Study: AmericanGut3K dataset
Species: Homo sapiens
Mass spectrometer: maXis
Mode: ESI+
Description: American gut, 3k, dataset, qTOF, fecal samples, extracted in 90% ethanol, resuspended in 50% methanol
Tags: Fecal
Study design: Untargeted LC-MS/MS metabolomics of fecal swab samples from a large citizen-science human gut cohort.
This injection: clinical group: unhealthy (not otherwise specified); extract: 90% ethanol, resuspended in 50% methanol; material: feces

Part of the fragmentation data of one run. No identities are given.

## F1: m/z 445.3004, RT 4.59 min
mass/charge,relative abundance (%)
81.0707,20
103.0379,7
121.0137,7
205.0857,10
205.1239,5
227.1284,7
235.1155,6
244.9548,10
286.7401,12
318.9344,6
331.2211,6
332.1535,11
367.1456,7
384.2043,6
396.8752,9
421.8306,7
421.9940,10
443.1344,8
443.2238,5
443.3607,9
445.3034,100

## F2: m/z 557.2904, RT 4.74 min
mass/charge,relative abundance (%)
81.0688,7
131.0471,10
135.0824,8
157.1015,11
175.1337,28
211.1064,8
233.1744,14
234.1716,12
253.1805,8
255.0040,7
261.9102,7
264.1548,9
286.8362,7
291.2216,7
353.1940,8
411.1938,8
439.2381,7
445.1761,8
474.4394,20
481.2629,10
518.0150,8
519.9597,10
532.0012,8
541.4278,7
548.1439,8
555.2678,10
555.3002,7
557.2965,100

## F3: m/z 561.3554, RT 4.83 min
mass/charge,relative abundance (%)
115.0575,8
136.9076,8
179.0134,5
181.1228,10
214.1422,7
227.9712,9
291.1725,9
305.1114,6
331.2499,7
361.2187,7
371.1562,8
384.8685,6
385.2075,6
423.8124,8
458.8093,8
472.9911,9
480.0574,9
495.6566,8
498.1181,6
500.9589,11
515.2417,6
520.3679,7
540.0410,8
543.4020,7
546.2692,7
558.3939,9
559.2599,9
561.3628,100

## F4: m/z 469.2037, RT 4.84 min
mass/charge,relative abundance (%)
88.0474,12
101.0604,23
111.0782,9
115.0740,10
119.0842,16
120.0889,10
145.0802,9
147.1156,17
158.1062,8
165.1268,9
182.0798,8
211.0358,10
268.8953,8
347.1791,9
349.1662,13
350.1607,8
368.0497,8
380.2859,9
387.3713,8
387.8997,9
408.2097,20
409.1790,28
410.3191,9
419.1897,8
443.9568,10
467.1710,10
467.2244,28
469.2076,100

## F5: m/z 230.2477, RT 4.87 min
mass/charge,relative abundance (%)
79.0547,7
168.9414,8
174.0480,12
200.1198,11
212.2354,7
216.0741,10
230.2498,100

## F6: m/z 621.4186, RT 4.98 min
mass/charge,relative abundance (%)
185.9492,6
212.9151,5
232.9232,5
243.9383,6
245.9380,15
246.9210,7
247.9317,9
248.9159,7
267.9400,6
269.9370,11
271.9316,5
274.9345,8
285.9500,7
287.9485,6
288.9310,8
289.9411,11
290.9259,6
329.9600,8
331.9541,13
351.9586,9
393.9698,20
413.9744,10
455.9851,11
475.9934,13
477.9882,13
540.0052,41
558.0148,11
621.4182,100

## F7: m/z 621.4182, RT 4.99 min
mass/charge,relative abundance (%)
206.9700,4
212.9151,4
243.9398,10
245.9384,10
246.9205,8
247.9330,8
248.9170,4
265.9437,3
267.9388,4
268.9251,4
269.9392,4
274.9342,6
285.9500,4
287.9489,8
289.9438,8
290.9311,5
309.9505,4
329.9585,6
331.9523,9
393.9693,11
413.9796,7
415.9732,5
455.9879,9
475.9928,10
477.9895,11
540.0043,31
558.0179,10
621.4186,100

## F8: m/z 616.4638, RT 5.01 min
mass/charge,relative abundance (%)
99.0802,29
117.0895,46
175.1325,62
196.1747,25
206.9673,25
229.9198,37
233.1740,31
244.9259,41
245.9398,100
246.9241,37
247.9281,34
267.9437,27
269.9378,27
285.9557,38
289.9452,27
290.9186,33
329.9557,27
332.2851,24
351.9615,37
395.9796,34
475.9969,45
477.9760,26
478.9838,31
540.0048,43
558.0140,38
600.4310,23
613.3011,27
616.4685,55

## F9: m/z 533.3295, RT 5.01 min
mass/charge,relative abundance (%)
89.0488,13
124.9996,9
173.1270,12
192.0458,13
217.1030,8
230.1666,13
233.1538,7
266.1485,7
268.9670,10
277.1728,9
278.9022,9
310.1706,10
373.1267,9
389.1516,7
413.0812,10
429.1338,8
430.2767,15
431.3078,12
437.1832,7
451.0930,8
464.0361,8
470.2620,11
487.0858,11
487.3487,16
495.3092,8
502.1123,8
531.7401,10
533.3286,100

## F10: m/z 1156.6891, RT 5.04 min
mass/charge,relative abundance (%)
184.1688,17
212.1645,57
261.2446,13
299.1953,24
338.2085,17
345.1834,19
356.2232,22
367.1559,16
388.2078,19
425.2387,33
443.2458,32
458.2579,16
488.2721,21
489.2788,14
538.3187,46
539.3228,27
556.3334,34
601.3512,28
601.3856,21
602.3660,14
669.4127,44
670.4164,25
858.4890,16
945.5271,20
947.5427,19
948.5186,15
1142.8088,13
1156.6870,100

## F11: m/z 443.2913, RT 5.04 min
mass/charge,relative abundance (%)
88.0485,8
114.1178,15
117.0925,9
121.1064,8
131.0363,11
149.1315,9
152.0548,8
166.0534,8
213.1670,11
226.0762,10
245.9104,10
251.8916,8
261.1672,15
265.0731,13
265.1883,10
289.0271,7
321.2153,10
341.0605,11
381.1391,8
386.1275,8
389.1779,8
399.1687,9
421.2128,8
429.1247,9
441.1680,8
441.1996,13
441.2395,8
443.2883,100

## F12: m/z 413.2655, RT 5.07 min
mass/charge,relative abundance (%)
95.0865,6
119.0849,8
151.0148,7
157.0873,5
161.0614,5
161.1358,6
175.1506,6
182.1552,5
186.0745,12
187.1113,6
218.0759,5
231.1376,8
257.0553,7
269.1614,6
296.0097,4
313.2901,5
321.2354,4
344.1241,8
344.3671,9
370.9560,7
392.1546,5
397.1427,5
399.2672,8
407.1250,5
410.1577,7
411.1967,23
411.2851,7
413.2686,100

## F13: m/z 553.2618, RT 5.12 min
mass/charge,relative abundance (%)
119.0868,8
134.1094,8
145.1037,8
157.1033,15
159.1098,9
164.1597,6
166.0890,9
173.1357,21
189.1038,7
223.0270,8
225.1669,7
233.1584,16
243.8170,10
249.1875,8
264.9680,7
313.1784,10
385.0709,8
433.2288,21
435.1959,12
467.2767,10
473.2122,7
474.2450,8
475.4492,8
493.1587,6
493.2537,18
495.2380,15
529.0977,6
553.2555,100

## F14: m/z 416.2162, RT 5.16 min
mass/charge,relative abundance (%)
119.0854,100
120.0886,11
135.0794,13

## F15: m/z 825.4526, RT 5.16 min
mass/charge,relative abundance (%)
149.1311,4
215.0928,5
232.9186,5
250.0324,5
265.8935,5
390.1615,5
392.3567,6
409.2183,10
411.1966,28
415.2151,4
437.1141,5
437.1983,100
438.1446,6
438.1949,24
439.1935,6
440.2198,4
443.0092,5
652.8541,5
760.0194,6
768.8394,5
780.3864,8
811.3988,4
812.4470,4
823.4301,6

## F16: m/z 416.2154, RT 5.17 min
mass/charge,relative abundance (%)
119.0853,100
120.0885,10
135.0801,14

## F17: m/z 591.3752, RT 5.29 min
mass/charge,relative abundance (%)
95.0834,3
98.9826,4
117.0886,5
128.9502,5
151.0700,3
160.1270,5
185.1229,4
201.1651,4
207.1808,4
255.1573,3
287.0832,3
289.0392,3
336.7322,4
346.2062,4
384.2395,6
389.1534,3
395.2486,3
407.0938,4
452.0319,4
461.1857,4
469.5046,3
501.4787,4
535.1949,3
545.3632,9
557.4574,3
588.3698,3
589.4003,3
591.3700,100

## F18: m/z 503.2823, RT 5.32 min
mass/charge,relative abundance (%)
83.0074,4
87.0432,3
121.1031,3
133.1024,5
159.0782,5
187.1434,4
211.1451,4
248.1733,5
253.1936,4
281.1140,3
307.0489,5
341.1994,3
369.1273,4
375.1157,4
399.2415,5
400.2354,6
402.1780,4
427.2294,4
456.1660,4
457.2730,20
458.2664,6
458.3050,7
472.0318,4
480.0355,4
483.1577,3
498.1010,4
501.3114,7
503.2808,100

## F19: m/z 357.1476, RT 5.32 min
mass/charge,relative abundance (%)
100.9887,5
143.0689,11
147.0852,8
147.1100,8
165.0927,8
205.0108,7
218.0771,7
270.9995,7
331.2013,8
332.1981,17
337.2884,7
339.2343,9
342.0067,10
355.2424,8
357.1475,100

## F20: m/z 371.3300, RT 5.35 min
mass/charge,relative abundance (%)
96.9949,8
101.1115,14
137.1292,5
250.1264,5
251.1941,7
268.2638,100
269.2484,9
269.2678,11
293.0917,6
309.2051,5
313.9757,8
324.0397,5
337.2249,6
367.1881,5
369.1463,6
369.3485,6

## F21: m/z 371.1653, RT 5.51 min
mass/charge,relative abundance (%)
91.0487,6
171.9910,6
187.1145,7
205.1481,7
224.9817,5
254.1366,10
268.2613,8
270.1687,5
295.2356,8
325.2513,7
327.9992,9
330.1971,5
335.2756,5
346.2141,4
347.1377,4
361.2295,6
369.1379,7
369.2993,6
371.1625,100

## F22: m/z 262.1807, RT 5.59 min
mass/charge,relative abundance (%)
159.0870,6
174.1022,4
186.1241,4
188.9161,6
189.1230,6
190.1346,4
199.0988,11
215.1262,5
223.1782,7
229.1474,44
230.1514,20
231.0231,6
243.0828,5
244.1674,48
245.1719,25
246.0361,4
251.0828,5
262.1823,100

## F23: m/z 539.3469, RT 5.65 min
mass/charge,relative abundance (%)
81.0687,6
87.0432,100
88.0493,8
116.0818,7
145.0842,7
157.1274,5
175.1469,4
189.0227,11
203.1278,10
222.1680,7
227.0297,4
247.1653,4
293.2238,6
319.2069,5
320.1915,4
340.9051,6
381.1858,4
415.1799,4
433.2771,5
440.1541,6
459.2886,4
475.1959,5
478.2466,5
479.2782,5
483.2979,6
490.2121,5
537.2704,14
537.3381,12

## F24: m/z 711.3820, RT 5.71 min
mass/charge,relative abundance (%)
132.0898,8
133.0713,12
162.1107,7
173.1170,9
176.9890,10
195.0896,14
228.1284,15
237.1423,9
243.2224,8
287.1765,12
313.2757,7
371.1634,100
372.1658,9
385.1775,72
386.1835,34
398.2537,14
403.1987,7
437.1672,9
437.1913,8
441.3136,8
445.1842,9
480.2401,7
589.2995,9
592.9775,11
692.3723,7
709.3384,7
709.4189,8
709.5173,18

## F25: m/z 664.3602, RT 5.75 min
mass/charge,relative abundance (%)
131.0834,13
143.0877,17
145.0923,12
146.0929,10
155.0841,19
161.1276,10
168.1091,10
171.1165,19
180.1127,14
185.1280,21
204.0779,10
227.1788,100
228.1959,11
245.1904,16
287.2017,24
335.2700,11
347.2198,14
376.7502,10
429.2205,13
465.2865,13
489.2708,16
522.9680,10
549.2684,20
587.3087,54
609.2880,40
659.4030,11
662.3722,23
664.3643,14

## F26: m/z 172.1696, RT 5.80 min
mass/charge,relative abundance (%)
97.1012,18
131.9169,5
131.9304,7
144.0949,7
148.0177,9
149.9425,7
150.9425,7
154.1553,11
172.1718,100

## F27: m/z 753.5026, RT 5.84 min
mass/charge,relative abundance (%)
119.0924,7
133.0849,6
143.0652,8
145.0977,10
155.0852,6
171.1133,6
185.1316,7
197.1331,6
211.0423,7
253.1933,15
311.2400,6
313.2161,11
371.1697,8
513.2772,7
515.2545,13
517.3221,6
574.3056,8
615.3776,6
635.3059,18
655.3500,6
693.3456,14
694.3380,7
695.3438,22
696.3296,8
712.9846,7
751.3627,8
751.4713,11
753.5001,100

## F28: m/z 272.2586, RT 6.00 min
mass/charge,relative abundance (%)
90.0912,4
212.2361,13
230.2477,71
231.2518,3
254.2503,5
272.2606,100

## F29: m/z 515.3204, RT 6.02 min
mass/charge,relative abundance (%)
137.1349,8
161.1384,9
191.1784,8
234.1957,11
235.0544,8
243.1249,10
255.1889,11
278.2212,8
281.0979,8
313.0426,10
334.1635,14
387.1853,13
399.2644,8
407.1110,8
407.1697,10
411.1390,8
411.2674,8
431.1648,17
454.1924,9
468.2890,10
468.7711,9
469.3171,10
472.1794,13
472.2143,8
513.1835,11
513.3314,12
513.3621,12
515.3157,100

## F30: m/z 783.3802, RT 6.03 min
mass/charge,relative abundance (%)
131.0821,9
197.1345,15
199.1467,9
238.1679,9
255.2056,10
351.7471,9
401.2644,11
463.2841,14
484.2760,17
543.3373,14
601.3281,12
603.1967,12
603.3178,21
661.3762,14
663.3387,18
720.0004,13
721.3786,20
723.3708,14
724.3362,18
724.3837,10
759.4061,10
767.0699,10
779.3737,15
780.3854,14
781.3364,14
781.4013,84
781.4873,9
783.3754,100
